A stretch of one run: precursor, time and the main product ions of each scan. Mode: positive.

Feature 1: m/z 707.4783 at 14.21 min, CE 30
383.1425 3, 439.2031 18, 440.2067 11, 495.2656 100, 496.2691 82, 497.2727 3, 551.3284 83, 552.3317 90, 553.3336 3, 607.3909 54, 608.3941 74, 609.3951 3, 663.4536 18, 664.4567 34, 665.4526 1

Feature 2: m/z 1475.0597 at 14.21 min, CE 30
184.0730 100, 333.7980 32, 383.9707 29, 1200.4534 31

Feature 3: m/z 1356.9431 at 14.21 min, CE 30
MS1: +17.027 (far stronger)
356.4094 18, 495.2647 44, 551.3236 98, 607.3941 100, 663.4561 71, 708.7631 16, 762.4148 22

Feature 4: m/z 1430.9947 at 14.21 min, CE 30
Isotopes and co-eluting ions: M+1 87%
203.1801 5, 267.2695 2, 269.2242 2, 287.2373 2, 330.2781 4, 341.3051 38, 341.3551 3, 395.3157 3, 627.5346 100, 628.5378 8, 911.7219 2, 1148.7468 2

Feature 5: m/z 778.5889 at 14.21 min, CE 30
83.0167 1, 86.0965 4, 95.0856 2, 116.1073 4, 116.1431 64, 124.9999 2, 184.0731 100, 185.0766 27, 186.0775 12, 257.0404 1, 263.1309 2, 407.9044 2, 637.5527 2, 719.3806 2

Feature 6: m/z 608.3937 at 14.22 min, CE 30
327.0773 2, 383.1405 8, 384.1439 7, 439.2030 23, 440.2063 35, 495.2654 41, 496.2688 100, 497.2721 3, 551.3280 6, 552.3313 32, 553.3322 1, 608.3937 5

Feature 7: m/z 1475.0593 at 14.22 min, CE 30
161.8731 28, 163.7447 24, 184.0736 100, 256.6972 26, 505.5193 27

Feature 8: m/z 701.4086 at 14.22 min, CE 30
74.8747 23, 135.9331 26, 187.0461 26, 349.0787 23, 701.4131 100

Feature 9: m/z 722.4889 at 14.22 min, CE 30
84.9184 3, 439.2023 11, 495.2661 84, 496.2705 8, 505.8885 2, 551.3294 100, 552.3281 3, 607.2681 4, 607.3917 83, 608.3984 5, 663.4548 37

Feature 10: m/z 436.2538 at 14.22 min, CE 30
76.9540 94, 105.1153 97, 149.0234 88, 346.1846 100

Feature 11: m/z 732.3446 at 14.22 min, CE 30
184.0734 100, 590.5226 85, 591.5262 71

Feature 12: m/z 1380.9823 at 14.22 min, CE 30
301.3301 7, 501.4272 6, 577.5188 100, 578.5208 7, 1325.6437 6

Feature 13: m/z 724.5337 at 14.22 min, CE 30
295.8087 26, 337.8237 25, 390.2247 28, 495.2655 50, 496.2680 62, 497.2694 45, 551.3285 38, 552.3353 42, 553.3380 100, 608.3940 40, 609.4003 56, 665.4564 46

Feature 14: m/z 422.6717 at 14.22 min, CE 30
85.9391 100, 96.8735 82, 97.2991 82, 110.8888 86, 215.5214 96, 249.7059 97

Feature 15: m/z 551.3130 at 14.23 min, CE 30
327.0779 6, 383.1406 27, 384.1442 1, 439.2031 65, 440.2068 5, 495.2654 100, 496.2691 8

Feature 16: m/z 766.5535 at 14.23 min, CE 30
102.1276 100, 103.1309 24, 104.1067 3, 104.1343 1

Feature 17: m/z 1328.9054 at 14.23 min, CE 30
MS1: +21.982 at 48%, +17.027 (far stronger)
327.0783 2, 383.1393 3, 384.1443 3, 385.1446 1, 439.2018 16, 440.2054 16, 441.2121 8, 442.2117 2, 495.1909 1, 495.2655 65, 496.1735 2, 496.2690 100, 496.3636 2, 497.2725 49, 498.2754 12, 551.3279 43, 551.4316 3, 552.3313 80, 553.3345 52, 554.3376 12, 607.3894 26, 608.3943 56, 609.2682 2, 609.3975 45, 610.3974 12, 663.4533 9, 664.4587 20, 665.4601 18, 666.4651 5

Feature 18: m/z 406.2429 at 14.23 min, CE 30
75.8301 97, 100.8062 100

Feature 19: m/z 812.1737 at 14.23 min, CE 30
86.0962 3, 124.9998 2, 184.0731 100, 642.5549 1

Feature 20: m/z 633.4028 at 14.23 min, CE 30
91.0369 93, 119.0341 89, 368.1945 99, 413.1360 100

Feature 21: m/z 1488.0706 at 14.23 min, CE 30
184.0735 100, 266.0247 42, 268.1740 28, 422.7528 34, 452.4291 38, 577.5211 53, 578.5275 52, 628.5417 58

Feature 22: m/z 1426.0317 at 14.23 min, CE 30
162.7070 86, 211.0927 100, 1222.7809 90

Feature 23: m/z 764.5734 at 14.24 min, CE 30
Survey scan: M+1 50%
102.1277 100, 103.1309 2

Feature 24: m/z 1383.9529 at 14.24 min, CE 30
154.9923 48, 208.2151 46, 304.8943 44, 382.3556 45, 577.5200 60, 578.5278 100, 607.3927 90, 663.4524 63

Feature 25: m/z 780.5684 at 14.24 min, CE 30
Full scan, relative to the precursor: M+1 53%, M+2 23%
86.0962 3, 116.1435 2, 118.1224 100, 119.1259 1, 184.0737 2

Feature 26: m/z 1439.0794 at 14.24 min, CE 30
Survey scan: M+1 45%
161.7767 8, 184.0732 100, 208.9330 8, 302.4332 9, 1009.1075 10

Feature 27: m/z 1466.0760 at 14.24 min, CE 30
184.0739 100, 287.2079 23, 407.6486 27, 472.0985 27

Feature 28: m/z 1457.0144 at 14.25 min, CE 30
249.9570 100, 296.1773 78, 441.7519 78, 844.4747 83

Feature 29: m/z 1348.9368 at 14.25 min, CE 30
685.4353 100, 686.4385 96, 687.4416 8

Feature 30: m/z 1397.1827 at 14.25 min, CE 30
157.9507 100, 160.7205 97

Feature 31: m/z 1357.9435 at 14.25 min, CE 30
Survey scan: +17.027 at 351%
198.9569 40, 265.3138 38, 296.8586 40, 312.2002 49, 446.9498 39, 495.2611 57, 551.3318 56, 552.3321 75, 607.3891 100, 608.3994 82, 663.4578 71, 664.4605 65

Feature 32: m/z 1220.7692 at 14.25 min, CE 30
274.0038 96, 335.0777 83, 499.0429 100, 904.0184 88

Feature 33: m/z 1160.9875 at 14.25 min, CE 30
152.9090 89, 659.9066 98, 691.7493 99, 696.2157 100

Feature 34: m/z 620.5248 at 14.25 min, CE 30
130.0933 63, 184.0732 100, 325.2755 96, 506.4132 70

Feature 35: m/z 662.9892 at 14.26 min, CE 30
383.1401 3, 439.2029 23, 495.2653 100, 551.3279 60, 607.3906 25

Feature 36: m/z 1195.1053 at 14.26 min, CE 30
367.2086 100, 384.2726 96, 487.6168 88, 599.5545 90

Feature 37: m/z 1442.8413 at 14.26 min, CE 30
329.7634 31, 457.9656 34, 479.6880 28, 558.0179 30, 688.7430 30, 779.3892 100, 780.3965 83, 780.5865 69

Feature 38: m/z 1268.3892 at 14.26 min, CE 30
132.9734 100, 211.0167 87, 532.8181 91

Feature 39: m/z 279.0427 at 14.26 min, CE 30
97.0158 6, 137.0677 5, 149.0230 100, 158.9860 5

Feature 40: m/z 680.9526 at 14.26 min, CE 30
439.2041 16, 440.2075 2, 495.2658 94, 495.3597 4, 496.2691 27, 551.3286 100, 552.3312 34, 607.3906 80, 607.5107 4, 608.3927 31, 618.3674 2, 663.4523 29, 664.4555 14

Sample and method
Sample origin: Caenorhabditis elegans
Mass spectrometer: Thermo Orbitrap ID-X Tribrid
Method: positive mode lipidomics, C18
Genotype: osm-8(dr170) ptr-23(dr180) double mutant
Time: day 1 adult
Medium: NGM plates with OP50, 51 mM NaCl
Material: whole worms (day 1 adults)
This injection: sample source: C.Elegans tissue
Dataset: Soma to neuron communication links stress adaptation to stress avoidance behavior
